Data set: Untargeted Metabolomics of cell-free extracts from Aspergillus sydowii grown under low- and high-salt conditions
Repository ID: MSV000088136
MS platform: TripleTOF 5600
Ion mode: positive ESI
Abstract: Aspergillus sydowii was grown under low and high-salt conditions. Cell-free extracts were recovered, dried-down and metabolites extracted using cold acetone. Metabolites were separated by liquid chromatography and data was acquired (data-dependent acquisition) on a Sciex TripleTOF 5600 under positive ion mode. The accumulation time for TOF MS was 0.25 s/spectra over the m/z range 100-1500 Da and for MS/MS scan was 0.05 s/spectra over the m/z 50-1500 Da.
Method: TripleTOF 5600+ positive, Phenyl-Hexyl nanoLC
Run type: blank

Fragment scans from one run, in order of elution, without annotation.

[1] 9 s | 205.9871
129.969|47
136.932|14
144.922|17
144.958|11
145.965|31
147.982|33
149.026|15
150.023|22
158.968|35
159.943|100
159.982|17
160.019|13
160.975|18
163.975|27
164.964|25
177.954|12
187.984|28
188.020|31

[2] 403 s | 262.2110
130.979|8
145.963|19
157.966|8
158.000|40
158.973|66
159.981|7
162.969|4
175.028|8
186.013|5
188.987|16
204.005|100
216.034|7
221.023|7
221.152|8
222.018|4
243.907|4
243.972|7
244.064|6

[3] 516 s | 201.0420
84.960|24
111.045|38
129.055|47
137.962|21
138.973|41
141.958|72
143.001|100
143.107|26
143.143|31
154.994|20
155.973|47
158.979|21
159.973|86
182.962|92
183.008|26
183.054|46
183.107|24
183.171|21

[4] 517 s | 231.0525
84.960|17
111.044|16
129.053|100
140.995|20
143.004|24
143.108|25
143.961|49
171.102|69
171.983|16
173.011|90
173.144|28
185.009|16
188.982|20
189.111|24
189.984|26
199.032|15
203.034|23
214.088|21

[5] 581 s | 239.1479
89.060|69
133.086|100
151.099|15
155.084|20
163.074|9
177.112|40
183.119|7
185.901|8
193.051|12
195.122|16
197.077|10
197.132|18
197.920|12
197.934|12
221.083|92
221.147|6
221.188|8
223.076|13

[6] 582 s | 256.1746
89.060|5
133.085|7
167.912|7
177.109|7
185.902|6
197.898|5
197.914|4
198.127|8
209.931|15
210.940|6
210.945|5
211.948|5
215.026|6
221.082|4
237.957|12
238.223|5
239.148|100
256.175|16

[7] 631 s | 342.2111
89.059|5
103.037|5
131.073|3
133.089|2
147.065|2
163.097|4
175.098|3
177.110|6
191.096|6
235.119|2
251.146|15
279.132|2
279.150|7
297.154|100
301.126|3
301.144|4
342.210|52

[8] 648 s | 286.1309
86.098|11
156.110|3
160.138|2
177.052|4
198.129|6
212.858|5
215.108|7
226.052|100
239.919|3
240.052|5
240.979|5
245.071|6
253.175|8
267.902|13
267.946|3
267.986|3
268.027|3
286.132|5

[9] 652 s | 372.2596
73.048|6
74.050|2
133.085|6
177.112|4
266.996|15
268.000|42
269.983|3
282.050|6
285.006|2
327.202|35
355.073|3
356.070|100
372.261|12

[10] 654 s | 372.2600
73.048|7
89.059|2
133.085|5
177.112|3
266.996|19
267.999|43
269.977|3
282.052|4
285.008|2
286.009|4
327.200|33
340.037|2
355.068|4
356.071|100
372.259|13

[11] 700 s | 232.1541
127.111|38
137.964|26
143.098|9
143.961|10
144.943|12
144.951|9
144.978|45
156.981|14
158.971|19
162.955|9
172.103|23
172.984|10
186.039|13
186.995|17
190.107|16
190.982|100
215.163|39
225.860|20

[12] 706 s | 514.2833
133.087|12
155.066|14
199.091|19
235.117|13
273.123|11
305.156|39
319.134|12
341.174|13
349.187|13
363.171|23
423.233|33
425.193|12
451.202|19
451.225|36
451.240|15
469.214|78
469.235|100
469.263|25

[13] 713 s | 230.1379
106.040|16
118.938|6
142.941|6
142.993|3
144.986|3
146.977|3
157.061|5
160.952|53
171.997|3
184.021|19
184.057|15
188.984|100
206.994|11

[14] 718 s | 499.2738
89.059|100
101.056|17
111.044|58
129.060|43
131.067|19
133.086|80
155.069|84
155.083|18
173.081|22
177.105|17
195.119|20
195.128|18
199.189|18
261.134|21
287.143|36
349.180|32
455.247|48
499.269|80

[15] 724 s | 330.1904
129.074|11
157.101|10
158.974|8
165.072|28
174.987|17
213.930|12
216.033|9
223.081|19
230.221|22
231.124|18
271.260|23
272.264|100
285.139|19
289.066|8
289.108|11
295.227|11
311.918|8
330.189|34

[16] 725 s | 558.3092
103.037|9
111.042|3
133.086|7
163.087|6
199.095|4
217.104|7
285.128|5
287.143|8
513.247|100
513.283|7
558.305|70

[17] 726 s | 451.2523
86.095|2
114.086|2
114.093|5
142.085|41
233.165|11
261.160|100
345.023|3
451.254|3

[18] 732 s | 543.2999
89.061|57
111.043|18
125.053|20
133.084|100
155.070|71
173.086|15
177.108|50
199.096|22
243.119|45
261.136|32
283.167|15
287.146|23
301.174|23
305.157|30
305.169|17
331.175|34
349.182|17
393.193|18

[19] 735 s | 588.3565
87.045|6
89.062|7
133.081|13
155.069|13
173.074|10
175.095|6
177.120|10
195.121|13
243.122|13
287.139|11
287.156|5
305.161|6
349.208|6
437.228|9
499.277|12
525.312|7
543.294|100
588.351|81

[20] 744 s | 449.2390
114.091|6
142.085|30
147.062|2
149.064|3
225.060|3
233.164|7
261.158|100
284.161|6
302.170|6
328.985|4
343.011|17
344.017|9
345.012|32
413.810|5
431.071|2
431.229|6
433.078|9
433.099|5

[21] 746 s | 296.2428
59.050|11
73.047|5
117.085|7
117.094|13
149.019|18
166.019|6
175.125|6
184.022|35
205.079|8
208.033|27
209.090|6
222.078|9
233.133|18
233.146|13
237.183|4
240.082|23
251.183|100
279.125|5

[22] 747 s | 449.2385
114.093|4
142.084|24
233.160|7
261.159|100
284.158|9
343.014|9
344.013|3
344.032|4
345.012|17
413.810|2
431.236|10
433.069|3
433.096|2

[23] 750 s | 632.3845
89.059|8
133.085|18
155.069|10
173.080|5
177.114|8
199.092|4
261.137|5
287.149|5
305.172|9
349.184|5
367.192|4
375.199|5
411.236|6
437.235|4
499.271|10
543.305|10
587.319|100
632.391|47

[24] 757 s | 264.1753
131.954|16
139.038|66
140.043|50
157.966|16
158.973|45
159.945|36
174.000|23
175.975|22
177.016|15
188.014|33
205.982|48
205.997|20
206.032|28
207.032|30
219.175|100
223.065|38
227.883|54
245.902|25

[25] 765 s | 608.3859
89.058|50
131.070|6
133.084|95
177.115|52
221.138|18
223.157|3
265.161|29
309.185|5
353.206|10
370.108|3
376.190|7
547.357|4
591.332|30
591.353|64
591.376|100
608.377|88

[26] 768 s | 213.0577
93.072|7
97.106|10
111.120|17
119.084|30
121.067|9
121.100|42
129.091|12
131.089|10
134.070|8
149.097|100
154.971|8
155.018|8
165.091|19
167.109|10
171.981|7
177.121|8
195.101|12
195.174|12

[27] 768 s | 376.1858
86.097|33
175.087|8
190.084|3
200.084|3
235.107|83
262.164|12
263.098|22
269.986|3
270.015|10
271.000|12
272.011|6
289.014|3
323.016|32
335.123|4
358.048|4
360.064|38
360.085|6
376.187|100

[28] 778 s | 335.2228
73.050|5
80.053|5
89.062|5
133.050|8
149.026|4
161.104|4
177.111|3
207.030|3
207.068|100
223.075|6
289.105|3
317.093|4
317.123|7
317.176|4
317.204|4
318.202|15
319.185|11
319.196|22

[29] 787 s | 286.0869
149.097|6
156.982|11
158.990|3
158.998|4
163.075|20
167.112|3
170.986|2
170.997|4
173.008|4
199.026|2
206.123|3
212.857|4
226.052|33
227.025|65
245.032|100
263.043|23
267.912|3
286.084|87

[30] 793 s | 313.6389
119.086|16
121.099|29
149.094|100
165.088|38
196.863|17
200.857|18
213.056|68
224.070|12
233.137|13
254.865|43
258.119|70
258.869|23
272.264|21
272.875|25
280.144|13
281.121|23
295.891|16
297.165|51

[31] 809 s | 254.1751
141.054|17
165.902|49
167.911|25
178.917|16
183.916|32
191.084|20
191.955|13
195.914|100
195.946|18
198.117|74
208.958|14
212.870|31
213.216|30
213.968|14
225.891|21
235.938|49
236.146|15
236.219|15

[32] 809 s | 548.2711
86.096|26
218.070|5
235.105|17
263.105|5
286.134|9
303.211|10
359.160|100
376.184|61
376.211|6
548.270|9

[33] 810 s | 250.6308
86.093|4
119.083|13
121.097|7
139.043|14
149.020|4
149.098|100
156.110|19
158.094|15
165.089|11
167.102|4
175.119|69
208.084|21
213.057|85

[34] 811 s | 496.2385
114.091|11
142.085|33
179.121|6
198.111|5
215.112|5
217.146|5
233.155|5
246.142|9
261.159|100
273.168|10
392.199|18
392.216|5
421.207|5
441.791|6
441.816|8
441.838|5
442.812|28
460.847|6

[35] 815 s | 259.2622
59.051|20
71.087|3
85.102|3
111.044|4
129.053|7
147.114|4
161.133|5
171.135|4
171.174|3
175.111|11
185.115|14
189.126|100
212.853|3
217.867|4
218.018|5
241.093|4
241.121|6
241.189|6

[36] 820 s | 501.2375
86.098|54
133.090|13
159.080|8
167.116|8
228.167|67
246.180|100
271.172|41
272.149|5
272.167|8
351.126|10
351.145|41
388.163|12
442.811|3

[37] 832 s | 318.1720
75.027|85
79.054|39
81.073|100
91.055|54
117.068|92
151.057|88
159.115|43
169.073|44
175.105|37
188.985|36
189.075|47
190.131|75
234.962|38
234.983|43
249.128|68
272.269|84
276.889|38
282.051|51

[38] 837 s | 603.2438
149.094|9
200.114|8
213.058|15
214.128|8
240.109|69
258.119|10
275.144|9
298.155|14
369.163|9
373.183|18
387.169|10
413.148|25
430.176|54
444.194|43
470.169|100
528.211|56
585.239|9
603.241|42

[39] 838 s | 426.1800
149.094|5
155.083|3
165.091|3
196.118|100
213.058|8
276.076|19
426.179|26

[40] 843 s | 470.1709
105.068|3
121.103|6
149.096|18
165.091|9
181.054|2
183.080|5
195.084|4
198.085|3
199.072|9
212.114|18
213.059|25
216.096|2
223.081|6
223.098|2
240.108|100
241.087|6
454.041|3
470.168|47

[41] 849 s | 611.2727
86.097|13
235.108|16
263.102|8
267.002|2
268.138|9
273.167|2
355.064|7
376.186|100
395.178|3
498.207|10
507.242|3
508.252|3
536.256|3
611.281|28

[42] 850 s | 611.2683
86.097|11
235.107|14
263.103|6
268.137|5
349.166|3
355.062|2
376.186|100
498.206|6
507.225|3

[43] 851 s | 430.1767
149.097|12
183.081|10
183.090|7
200.112|62
213.058|17
235.113|4
280.074|15
324.137|9
341.013|10
342.014|47
360.026|6
370.135|10
387.154|5
387.175|19
387.202|4
413.148|61
413.178|4
430.171|100

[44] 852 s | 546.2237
149.094|5
183.085|5
200.113|3
201.092|2
213.055|6
218.124|3
316.143|4
316.162|8
387.168|17
413.146|100
528.207|5
528.235|3
546.229|33

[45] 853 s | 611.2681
86.097|11
235.107|17
263.102|5
355.067|6
376.187|100
507.227|3

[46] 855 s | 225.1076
105.033|3
123.003|3
138.965|3
147.040|3
155.070|2
169.095|6
179.060|3
183.961|8
183.996|3
192.997|3
197.097|3
207.030|5
207.142|4
207.174|4
207.214|2
209.028|61
211.005|3
225.106|100

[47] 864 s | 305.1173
111.116|5
123.043|6
141.034|16
155.047|25
156.054|17
169.062|6
183.082|5
189.130|26
199.073|13
213.094|9
217.156|6
227.054|5
227.901|5
259.235|8
259.251|5
287.134|7
288.129|9
305.113|100

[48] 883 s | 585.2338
149.094|5
213.058|7
238.118|5
240.109|18
263.114|2
296.123|4
314.136|4
327.176|5
337.158|3
338.145|7
355.172|36
367.149|3
395.134|3
413.146|20
470.166|32
510.201|20
567.213|4
585.228|100

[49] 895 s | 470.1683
149.097|11
165.092|3
212.111|7
213.060|16
223.084|6
240.109|100
241.088|2
470.170|91

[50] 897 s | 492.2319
86.096|29
218.082|17
246.065|5
267.138|5
359.163|100

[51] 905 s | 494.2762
293.124|3
378.181|38
423.235|100
494.273|16

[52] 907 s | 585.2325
149.095|8
213.058|16
214.127|9
240.108|27
280.138|24
298.152|6
324.137|16
327.174|7
338.145|5
355.172|42
360.095|6
369.156|5
413.146|6
427.162|5
444.190|33
470.169|39
510.202|100
585.233|88

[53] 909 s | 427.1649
140.084|3
149.097|5
156.066|3
165.093|4
169.105|11
180.076|7
185.117|6
197.102|18
197.125|1
202.026|3
213.058|13
213.079|2
272.097|2
272.110|6
352.128|5
352.141|2
386.114|3
427.163|100

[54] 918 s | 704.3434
114.091|10
142.085|46
214.129|4
232.142|3
233.164|12
261.158|100
397.156|5
427.164|4
444.191|23
451.195|9
474.279|4
540.246|3
557.274|59
567.239|2
611.293|2
629.301|6
629.328|3
704.341|62

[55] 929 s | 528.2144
70.068|3
121.100|3
129.116|3
140.081|4
149.098|4
157.110|5
183.083|3
213.054|6
237.066|3
270.157|2
280.137|5
281.121|4
298.152|24
387.168|39
413.145|72
439.221|2
510.177|2
528.215|100

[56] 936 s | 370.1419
98.060|3
121.095|2
121.104|3
140.078|5
149.095|19
165.089|8
177.101|3
202.022|4
213.058|26
220.032|2
272.112|7
282.054|5
288.052|2
306.043|4
312.105|2
352.130|26
352.193|3
370.140|100

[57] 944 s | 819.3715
86.096|9
142.085|3
235.106|13
261.155|8
263.101|5
358.174|2
376.186|100
444.191|14
451.184|2
451.205|4
482.241|3
502.271|3
557.275|39
589.312|8
629.304|2
704.336|14
744.342|4
819.367|23

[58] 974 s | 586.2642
214.128|4
215.113|21
220.144|3
235.167|3
255.077|4
283.147|5
299.128|33
312.140|3
324.136|16
341.165|4
356.200|8
384.189|3
428.172|100
443.187|7
444.190|25
470.157|4
513.213|20
586.262|34

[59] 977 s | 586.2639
213.054|4
214.132|9
215.114|15
240.106|4
255.074|5
283.154|7
299.129|35
312.140|6
324.137|21
327.214|3
341.148|4
356.199|3
356.215|4
428.173|100
443.175|7
444.192|22
513.216|30
586.261|28

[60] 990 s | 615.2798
144.101|68
149.095|4
172.096|22
213.057|5
324.141|2
328.197|6
353.195|2
357.215|2
357.231|3
385.218|32
444.187|4
454.174|2
458.206|5
498.237|3
512.250|2
540.247|55
583.255|3
615.280|100

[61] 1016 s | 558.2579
70.063|2
112.077|1
144.101|60
149.098|2
172.095|15
213.055|5
279.085|2
300.209|3
328.195|13
387.164|2
387.181|2
397.147|5
397.166|3
401.185|2
451.223|2
540.220|2
540.257|2
558.260|100

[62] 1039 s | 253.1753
57.072|2
77.024|4
132.081|3
141.050|11
151.110|3
165.071|4
169.097|3
174.128|48
175.132|21
181.935|4
183.111|3
183.911|2
197.117|42
212.037|3
220.184|3
233.136|9
235.139|100
235.208|6

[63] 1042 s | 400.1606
119.081|8
121.063|6
121.105|19
131.084|15
149.097|40
165.090|7
175.117|55
183.081|6
201.098|100
213.059|61
269.933|9
301.094|15
313.062|7
328.948|8
333.190|8
359.194|8
387.171|24
387.194|8

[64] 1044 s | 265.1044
91.054|3
119.086|3
149.024|3
149.077|3
177.094|2
217.140|100
219.155|90
237.165|6
245.171|26
247.116|5
247.186|19
265.104|94

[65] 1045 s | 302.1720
60.057|19
127.111|5
129.065|5
140.999|10
155.098|4
158.027|41
210.864|6
214.089|100
216.006|5
243.216|5
244.234|10
257.090|11
261.072|8
267.188|8
283.988|6
284.058|4
285.278|6
302.171|9

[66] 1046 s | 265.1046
91.056|4
129.071|2
135.065|2
149.020|4
149.076|4
177.092|2
187.091|2
207.166|2
213.109|3
217.140|77
219.157|77
237.172|6
245.171|26
247.117|9
247.170|2
247.192|16
265.105|100

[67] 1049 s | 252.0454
75.028|4
76.028|3
130.079|2
139.040|10
140.040|8
149.021|3
158.099|3
210.945|8
216.127|5
228.958|3
234.137|100
242.937|3

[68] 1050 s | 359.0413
144.011|18
208.040|22
225.955|55
225.963|30
229.207|14
267.972|42
269.953|58
271.262|48
271.998|12
287.956|12
301.147|17
311.017|25
313.024|22
315.995|14
318.003|22
318.014|32
323.014|100
341.019|14

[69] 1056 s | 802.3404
86.097|18
214.131|4
218.081|5
332.136|3
359.159|100
397.151|3
397.167|3
427.174|3
444.190|34
451.191|7
515.249|4
540.263|2
544.279|5
557.273|32
572.283|21
727.305|6
802.336|29

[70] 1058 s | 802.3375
86.097|19
214.128|3
218.080|7
246.085|2
359.160|100
397.155|5
444.189|28
451.198|8
482.244|4
515.243|2
515.273|3
557.270|30
557.310|4
572.273|14
572.299|10
727.287|3
727.317|4
802.335|25

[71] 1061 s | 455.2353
86.096|16
91.054|50
142.084|4
175.091|3
214.128|7
235.108|14
239.158|18
261.159|12
263.098|4
325.155|15
341.145|3
376.185|100
377.186|9
377.208|4
444.189|30
444.220|3
445.207|5
451.213|8

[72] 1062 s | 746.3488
86.097|21
190.089|4
214.133|5
242.118|2
283.050|2
303.170|100
327.206|4
332.151|3
397.165|4
444.183|28
444.227|4
451.185|4
451.216|14
459.267|6
482.247|5
516.285|20
516.315|4
557.276|81

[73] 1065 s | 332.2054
98.986|12
113.057|58
114.062|18
200.852|39
223.049|18
223.058|23
230.860|18
234.139|19
254.854|29
254.870|65
258.864|15
272.876|100
274.113|25
279.233|68
291.085|59
291.095|21
312.047|16
317.072|43

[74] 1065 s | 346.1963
60.058|100
251.013|24
261.020|4
305.065|53
